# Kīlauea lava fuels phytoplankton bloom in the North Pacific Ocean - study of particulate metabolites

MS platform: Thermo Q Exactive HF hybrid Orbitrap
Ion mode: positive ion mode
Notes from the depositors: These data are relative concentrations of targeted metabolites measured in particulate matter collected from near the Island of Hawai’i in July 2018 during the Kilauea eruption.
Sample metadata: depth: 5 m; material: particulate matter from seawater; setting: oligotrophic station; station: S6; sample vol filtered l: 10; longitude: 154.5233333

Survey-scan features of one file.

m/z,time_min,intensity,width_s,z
141.9834,9.37,4.7e4,27,-
249.1848,9.37,6.3e4,4,-
366.2638,9.37,5.6e4,3,-
226.1800,9.37,3.8e4,3,-
200.9911,9.39,4.0e4,8,-
243.1954,9.40,1.7e5,3,1
222.6375,9.40,5.9e4,6,-
111.0205,9.41,4.3e5,5,-
297.2424,9.41,8.3e4,4,-
183.9881,9.42,3.6e4,3,-
199.9879,9.43,6.4e5,39,1
156.9906,9.43,1.6e5,2,-
129.5550,9.43,8.6e4,34,-
150.9958,9.43,3.6e4,9,-
327.0078,9.44,3.6e4,3,-
288.2532,9.45,1.5e5,4,1
102.0916,9.47,7.4e4,1,-
124.0454,9.47,3.7e4,3,-
188.5633,9.48,1.7e5,1,-
156.9906,9.49,1.7e5,6,-
288.9388,9.49,5.7e4,116,-
114.0174,9.49,3.6e4,14,-
288.2895,9.49,1.5e5,3,1
321.2423,9.51,4.2e4,3,-
239.1276,9.51,9.7e4,3,1
103.9558,9.52,2.0e5,13,-
102.0916,9.52,8.1e4,3,-
131.0350,9.52,3.5e4,16,-
124.0426,9.52,1.2e5,1,-
102.0259,9.52,6.1e4,8,-
111.0205,9.53,4.7e5,9,-
188.5633,9.53,1.8e5,3,-
183.9883,9.54,4.0e4,8,-
102.0916,9.55,9.4e4,2,-
211.1692,9.55,5.6e4,5,-
102.0258,9.56,4.9e4,9,-
106.0292,9.57,8.0e4,133,-
102.0916,9.57,8.1e4,4,-
200.9911,9.57,3.7e4,7,-
119.0857,9.58,6.1e4,4,-
223.0635,9.58,4.8e4,3,-
184.0372,9.59,8.0e4,255,-
437.1934,9.59,5.2e4,3,-
345.2271,9.59,3.4e4,3,-
415.2114,9.59,8.0e5,3,1
432.2381,9.59,5.5e5,3,1
460.2693,9.59,2.7e5,3,1
297.2423,9.59,1.3e5,4,1
102.0420,9.59,7.0e4,6,-
281.1383,9.59,3.3e4,3,-
95.0496,9.61,1.7e5,24,-
267.1953,9.62,4.7e4,6,-
258.2790,9.63,1.7e5,4,1
123.5452,9.63,1.3e5,324,-
222.6403,9.63,4.9e4,3,-
251.1640,9.64,9.6e4,3,-
102.3006,9.64,3.3e4,19,-
288.2895,9.64,2.4e5,3,1
188.5633,9.64,1.7e5,3,-
131.5335,9.65,3.1e5,149,-
156.9905,9.65,1.6e5,4,-
102.0916,9.65,7.3e4,3,-
200.9906,9.65,3.5e4,3,-
222.6381,9.66,6.0e4,7,-
313.2372,9.66,4.7e4,15,-
244.2634,9.66,3.9e4,2,-
293.2109,9.68,6.9e4,3,-
183.9882,9.69,3.3e4,2,-
188.5633,9.69,1.5e5,1,-
233.1899,9.69,7.3e4,5,-
282.2062,9.70,3.9e4,3,-
119.0857,9.70,3.4e4,5,-
102.0257,9.72,4.7e4,15,-
103.9558,9.72,2.0e5,19,-
325.2008,9.72,6.2e4,3,-
222.6385,9.72,5.9e4,5,-
98.5124,9.73,3.3e5,120,-
197.0200,9.73,5.5e4,11,-
111.0205,9.73,4.4e5,20,-
188.5633,9.73,1.9e5,7,2
110.5206,9.73,1.7e5,396,-
214.2530,9.73,7.1e4,4,-
130.1591,9.74,3.3e4,92,-
149.0597,9.76,9.0e4,4,-
102.0916,9.76,8.3e4,6,-
200.9911,9.77,3.5e4,12,-
474.2098,9.77,3.7e4,4,-
183.9883,9.78,3.5e4,6,-
95.0443,9.79,3.3e5,19,-
102.0916,9.79,9.5e4,4,-
293.2109,9.80,7.2e4,3,-
311.2214,9.80,4.4e4,2,-
332.2793,9.81,3.8e4,2,-
156.9905,9.81,1.7e5,3,-
222.6396,9.81,6.1e4,5,-
285.2058,9.81,4.9e4,3,-
131.0350,9.81,4.4e4,16,-
279.2317,9.81,4.0e4,3,-
169.0087,9.82,7.0e4,58,-
188.5633,9.83,1.9e5,1,-
111.5219,9.84,4.4e4,12,-
199.9879,9.85,5.9e5,18,-
111.5218,9.86,4.1e4,4,-
179.1429,9.87,3.4e4,3,-
188.5633,9.87,2.0e5,6,-
280.1906,9.87,2.0e5,3,1
102.0916,9.87,8.7e4,1,-
234.1617,9.87,3.5e4,2,-
209.1535,9.89,4.7e4,6,-
156.9905,9.89,1.5e5,6,-
200.2008,9.90,6.0e4,4,-
267.1719,9.90,3.6e4,4,-
102.0917,9.92,9.4e4,7,-
200.9911,9.93,3.9e4,11,-
156.9905,9.93,1.6e5,2,-
257.2110,9.93,5.0e4,4,-
102.0430,9.94,4.5e4,5,-
188.5633,9.95,1.9e5,1,-
111.5221,9.95,4.4e4,4,-
222.6401,9.96,4.4e4,2,-
111.0205,9.97,4.3e5,6,-
188.5633,9.97,1.8e5,2,-
197.0201,9.97,5.7e4,16,-
277.1799,9.98,4.9e4,3,-
295.1904,9.98,4.7e4,3,-
111.5218,9.98,4.1e4,3,-
156.9906,10.00,1.5e5,5,-
237.1485,10.00,9.0e4,3,-
188.5633,10.00,1.7e5,2,-
274.0354,10.02,3.3e4,5,-
111.5217,10.03,3.6e4,2,-
302.3053,10.03,2.7e5,4,-
315.1954,10.03,8.9e4,3,-
102.0421,10.03,6.4e4,6,-
103.9558,10.04,2.1e5,27,-
144.9961,10.04,3.9e4,27,-
295.2267,10.04,1.3e5,5,1
277.2162,10.04,6.3e4,4,-
102.0255,10.05,4.6e4,2,-
131.0350,10.05,3.6e4,5,-
183.9883,10.05,3.3e4,4,-
102.0917,10.05,8.5e4,4,-
107.0494,10.05,4.0e4,6,-
103.0375,10.06,1.1e5,283,-
195.0315,10.06,5.0e4,231,-
274.0895,10.06,3.7e4,8,-
188.5633,10.07,2.1e5,7,-
95.0496,10.07,1.7e5,25,-
209.0766,10.07,9.5e4,10,-
167.5483,10.07,6.7e4,25,-
225.0294,10.08,2.2e5,488,-
279.1590,10.08,1.2e5,4,1
109.5243,10.08,5.1e4,9,-
111.5218,10.08,4.1e4,4,-
222.6394,10.09,5.7e4,4,-
102.0916,10.10,9.0e4,3,-
311.9046,10.10,4.1e4,134,-
192.0223,10.10,3.6e4,85,-
111.0205,10.10,4.1e5,4,-
102.0418,10.10,5.3e4,3,-
155.1065,10.11,7.9e4,3,-
269.2110,10.11,2.1e5,3,1
223.2056,10.11,5.5e4,2,-
90.5074,10.11,3.5e4,10,-
129.0404,10.12,5.7e4,156,-
251.2004,10.12,5.0e4,4,-
200.9908,10.12,3.2e4,3,-
156.9905,10.12,1.5e5,5,-
209.0765,10.12,9.0e4,3,-
111.0206,10.13,4.0e5,2,-
255.2317,10.13,1.0e5,3,-
111.5219,10.13,4.3e4,5,-
156.9905,10.15,1.3e5,2,-
196.5496,10.16,3.5e4,14,-
112.0374,10.16,3.5e4,43,-
209.0766,10.16,8.9e4,9,-
239.1640,10.17,7.2e4,3,-
209.0426,10.18,2.5e5,459,-
258.2790,10.19,2.1e5,3,1
342.1913,10.19,4.1e4,4,-
111.0205,10.20,3.9e5,3,-
156.9905,10.20,1.4e5,2,-
95.0495,10.20,1.3e5,1,-
197.0200,10.21,5.7e4,12,-
325.2371,10.21,1.8e5,3,1
307.2266,10.21,9.1e4,3,1
111.5217,10.21,3.9e4,3,-
95.0495,10.22,1.3e5,2,-
181.0477,10.23,1.8e5,84,-
102.0259,10.23,5.7e4,5,-
122.5362,10.23,3.9e4,55,-
200.9910,10.23,3.4e4,9,-
240.1200,10.24,4.7e4,3,-
214.9831,10.24,3.3e4,105,-
111.0205,10.24,4.2e5,3,-
147.0439,10.24,1.7e5,3,1
165.0546,10.24,9.5e4,3,-
221.1171,10.25,3.3e5,3,1
259.1691,10.25,8.4e4,3,-
203.1065,10.25,4.6e4,3,-
